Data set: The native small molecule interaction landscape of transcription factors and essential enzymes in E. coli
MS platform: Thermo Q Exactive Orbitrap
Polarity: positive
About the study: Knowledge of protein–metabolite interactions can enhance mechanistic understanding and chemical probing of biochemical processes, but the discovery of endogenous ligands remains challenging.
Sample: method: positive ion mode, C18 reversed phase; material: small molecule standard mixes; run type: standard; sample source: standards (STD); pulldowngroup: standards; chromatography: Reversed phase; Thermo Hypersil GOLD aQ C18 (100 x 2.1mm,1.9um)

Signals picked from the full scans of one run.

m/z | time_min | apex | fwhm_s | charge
274.038 | 2.64 | 1.3e5 | 6 | -
436.821 | 2.64 | 1.8e4 | 9 | -
294.990 | 2.64 | 1.7e4 | 11 | -
195.066 | 2.64 | 1.6e4 | 12 | -
196.126 | 2.64 | 1.4e4 | 10 | -
531.800 | 2.64 | 1.3e4 | 10 | -
225.076 | 2.66 | 1.9e4 | 8 | -
274.165 | 2.66 | 1.9e4 | 4 | -
310.908 | 2.66 | 1.6e4 | 23 | -
292.909 | 2.66 | 1.4e4 | 11 | -
337.213 | 2.68 | 8.2e4 | 6 | -
434.229 | 2.68 | 3.1e4 | 7 | -
292.975 | 2.68 | 2.7e4 | 11 | -
325.001 | 2.68 | 2.3e4 | 11 | -
201.074 | 2.68 | 1.6e4 | 21 | -
243.138 | 2.68 | 1.4e4 | 23 | -
476.307 | 2.70 | 6.0e4 | 4 | -
668.346 | 2.70 | 4.4e4 | 9 | 3
226.952 | 2.70 | 2.2e4 | 31 | -
504.266 | 2.72 | 4.3e4 | 7 | -
357.174 | 2.72 | 1.7e4 | 12 | -
272.059 | 2.72 | 1.6e4 | 6 | -
307.914 | 2.72 | 1.4e4 | 14 | -
325.192 | 2.74 | 5.4e4 | 11 | -
339.199 | 2.74 | 1.8e4 | 16 | -
202.941 | 2.74 | 1.4e4 | 15 | -
336.096 | 2.75 | 1.7e5 | 7 | 1
342.097 | 2.77 | 7.9e4 | 13 | 2
379.806 | 2.77 | 1.5e4 | 9 | -
269.212 | 2.77 | 1.5e4 | 10 | -
178.108 | 2.77 | 1.4e4 | 9 | -
355.070 | 2.77 | 1.4e4 | 17 | -
166.967 | 2.77 | 1.4e4 | 21 | -
330.109 | 2.79 | 5.1e4 | 4 | -
520.334 | 2.79 | 4.6e4 | 3 | -
272.086 | 2.79 | 4.4e4 | 7 | -
413.267 | 2.79 | 3.4e4 | 39 | -
280.975 | 2.79 | 1.3e4 | 8 | -
631.148 | 2.81 | 2.6e5 | 6 | 1
315.149 | 2.81 | 1.7e5 | 15 | -
